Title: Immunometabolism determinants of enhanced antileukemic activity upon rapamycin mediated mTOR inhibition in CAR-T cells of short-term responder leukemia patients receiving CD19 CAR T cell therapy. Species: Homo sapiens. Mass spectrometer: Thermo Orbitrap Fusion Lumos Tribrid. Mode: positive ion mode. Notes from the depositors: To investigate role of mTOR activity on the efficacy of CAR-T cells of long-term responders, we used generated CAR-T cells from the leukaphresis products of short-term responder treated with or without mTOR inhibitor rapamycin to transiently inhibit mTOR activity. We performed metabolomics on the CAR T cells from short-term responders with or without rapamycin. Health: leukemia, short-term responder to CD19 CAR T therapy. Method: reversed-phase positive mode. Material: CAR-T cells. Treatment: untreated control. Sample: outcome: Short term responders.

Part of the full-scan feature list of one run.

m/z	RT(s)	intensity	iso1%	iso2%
416.2282	958	6.1e5	-	-
1075.3035	958	5.8e5	-	-
368.2278	958	5.6e5	-	-
356.0704	958	5.6e5	-	-
448.2906	958	1.7e6	-	-
155.1066	958	1.7e6	-	-
432.2593	958	1.7e6	-	-
402.2488	958	1.5e6	-	-
418.2801	958	1.1e6	-	-
482.2961	958	9.8e5	-	-
411.2369	958	7.5e5	-	-
248.1702	958	6.6e5	-	-
283.1156	958	6.6e5	-	-
449.3990	958	6.2e5	-	-
555.2777	958	5.8e5	-	-
458.2750	958	5.7e5	-	-
276.1441	958	5.5e5	-	-
571.3093	958	5.5e5	-	-
262.1803	958	5.4e5	-	-
529.2619	958	5.4e5	-	-
758.5694	958	5.2e5	-	-
512.3064	958	5.0e5	-	-
462.3064	959	1.2e6	-	-
450.3062	959	9.1e5	-	-
520.3117	959	7.6e5	-	-
496.3116	959	6.0e5	-	-
359.1678	960	6.1e5	-	-
467.2253	960	6.1e5	-	-
536.3431	960	5.5e5	-	-
525.3049	960	5.2e5	-	-
569.2936	960	3.9e5	-	-
510.2909	960	8.5e5	-	-
414.2486	960	4.4e5	-	-
285.1697	961	1.1e6	-	-
852.2324	961	7.8e5	-	-
495.2573	961	5.5e5	-	-
221.1173	961	5.4e5	-	-
461.3986	961	5.0e5	-	-
386.2537	961	9.2e5	-	-
336.2382	961	8.1e5	-	-
327.2166	961	6.5e5	-	-
492.3166	961	6.3e5	-	-
192.1020	961	5.5e5	-	-
151.1117	962	1.3e6	-	-
318.2276	962	1.1e6	-	-
542.4781	962	8.7e5	-	-
286.2015	962	8.2e5	-	-
483.2958	962	6.9e5	-	-
407.2436	962	6.9e5	-	-
654.3324	962	6.7e5	-	-
407.2045	962	6.4e5	-	-
429.2100	962	6.1e5	-	-
265.2163	962	5.8e5	-	-
528.4986	962	5.7e5	-	-
137.1325	962	5.1e5	-	-
439.1942	962	5.0e5	-	-
393.2659	962	4.9e5	-	-
313.2011	962	4.7e5	-	-
341.3050	962	7.8e5	-	-
371.2053	962	7.5e5	-	-
400.2697	962	4.4e5	-	-
415.3422	963	2.1e6	-	-
473.2813	963	1.8e6	-	-
271.1539	963	1.3e6	-	-
122.1015	963	1.3e6	-	-
421.2615	963	6.9e5	-	-
271.1904	963	6.2e5	-	-
338.3418	963	5.8e5	-	-
122.1032	963	5.4e5	-	-
304.1757	963	1.7e6	-	-
122.1008	963	1.3e6	-	-
450.3792	963	1.1e6	-	-
269.1748	963	1.1e6	-	-
344.2431	963	1.0e6	-	-
506.2960	963	9.5e5	-	-
463.4146	963	8.6e5	-	-
510.4881	963	7.7e5	-	-
180.1020	963	7.0e5	-	-
223.1694	963	6.7e5	-	-
423.2756	963	5.8e5	-	-
403.2319	963	5.1e5	-	-
165.1274	963	4.5e5	-	-
165.0910	964	1.7e6	-	-
358.2225	964	1.2e6	-	-
337.2028	964	7.5e5	-	-
321.1679	964	7.0e5	-	-
342.2275	964	5.7e5	-	-
167.0702	964	4.9e5	-	-
369.1521	964	4.7e5	-	-
193.1223	965	1.6e6	-	-
398.2387	965	9.6e5	-	-
165.1134	965	9.0e5	-	-
161.1325	965	7.5e5	-	-
203.2199	965	6.7e5	-	-
366.2123	965	6.5e5	-	-
155.0703	965	5.6e5	-	-
438.3792	965	5.2e5	-	-
349.1995	965	4.9e5	-	-
418.2438	965	1.6e6	-	-
416.2646	965	1.2e6	-	-
332.1705	965	1.0e6	-	-
213.1123	965	9.9e5	-	-
175.1118	965	8.8e5	-	-
161.0961	965	8.6e5	-	-
445.2410	965	6.3e5	-	-
416.2286	965	6.0e5	-	-
456.2806	965	5.6e5	-	-
458.3845	965	5.3e5	-	-
477.3937	965	5.0e5	-	-
177.1275	966	1.3e6	-	-
149.0961	966	8.9e5	-	-
256.2636	966	6.6e5	-	-
347.2255	966	5.9e5	-	-
111.0440	966	5.6e5	-	-
387.2372	966	4.7e5	-	-
348.2381	966	1.9e6	-	-
322.1862	966	1.7e6	-	-
122.0994	966	1.3e6	-	-
409.1837	966	1.3e6	-	-
286.1651	966	9.4e5	-	-
499.2892	966	6.4e5	-	-
528.4985	966	5.8e5	-	-
360.2381	967	2.0e6	-	-
334.1861	967	2.0e6	-	-
421.3680	967	1.6e6	-	-
316.2120	967	1.3e6	-	-
388.2695	967	1.3e6	-	-
255.1591	967	1.3e6	-	-
113.0597	967	1.3e6	-	-
241.1436	967	1.3e6	-	-
471.1053	967	1.1e6	-	-
316.1756	967	1.0e6	-	-
257.1384	967	1.0e6	-	-
219.1381	967	9.4e5	-	-
444.2958	967	8.0e5	-	-
703.2148	967	7.8e5	-	-
194.1540	967	7.7e5	-	-
221.1538	967	7.2e5	-	-
179.1431	967	7.0e5	-	-
319.1945	967	6.9e5	-	-
181.0860	967	6.6e5	-	-
153.0547	967	6.5e5	-	-
532.3121	967	6.0e5	-	-
151.1481	967	5.9e5	-	-
573.2878	967	5.7e5	-	-
465.2850	967	5.7e5	-	-
137.0597	967	5.5e5	-	-
284.1858	967	5.4e5	-	-
354.2849	967	5.4e5	-	-
452.3950	967	5.1e5	-	-
304.2121	968	1.1e6	-	-
434.2387	968	1.1e6	-	-
330.1912	968	1.0e6	-	-
185.1173	968	6.1e5	-	-
400.2694	968	6.0e5	-	-
230.1398	968	5.3e5	-	-
426.3946	968	2.1e6	40	-
320.1705	968	8.8e5	-	-
276.1806	968	7.3e5	-	-
496.4370	968	6.7e5	-	-
593.4416	968	6.2e5	-	-
379.3207	968	6.1e5	-	-
582.5095	968	5.8e5	-	-
124.1031	968	5.8e5	-	-
449.2913	968	5.8e5	-	-
293.2112	968	5.4e5	-	-
446.2391	968	5.3e5	-	-
468.4412	969	1.8e6	44	-
514.4469	969	7.2e5	-	-
235.1695	969	6.7e5	-	-
552.3381	969	5.8e5	-	-
449.3988	969	5.6e5	-	-
439.1945	969	5.6e5	-	-
209.1172	969	1.3e6	-	-
437.4355	969	1.1e6	-	-
512.3063	969	5.0e5	-	-
405.3730	970	1.3e6	-	-
445.3660	970	9.0e5	-	-
505.4616	970	6.5e5	-	-
243.1228	970	6.3e5	-	-
137.1325	970	4.5e5	-	-
440.4102	971	1.8e6	39	-
288.1808	971	1.5e6	-	-
610.1845	971	1.1e6	48	-
474.2701	971	7.7e5	-	-
480.2808	971	6.7e5	-	-
420.2236	971	5.5e5	-	-
403.2321	971	4.9e5	-	-
524.4685	971	4.8e5	-	-
306.1914	971	2.1e6	-	-
462.2700	971	1.0e6	-	-
207.1380	971	8.9e5	-	-
363.2196	971	8.2e5	-	-
711.5050	971	7.6e5	88	-
101.0597	971	7.4e5	-	-
225.1486	971	7.3e5	-	-
519.4409	971	6.4e5	-	-
343.2113	971	6.2e5	-	-
427.2696	971	6.0e5	-	-
474.3064	971	5.3e5	-	-
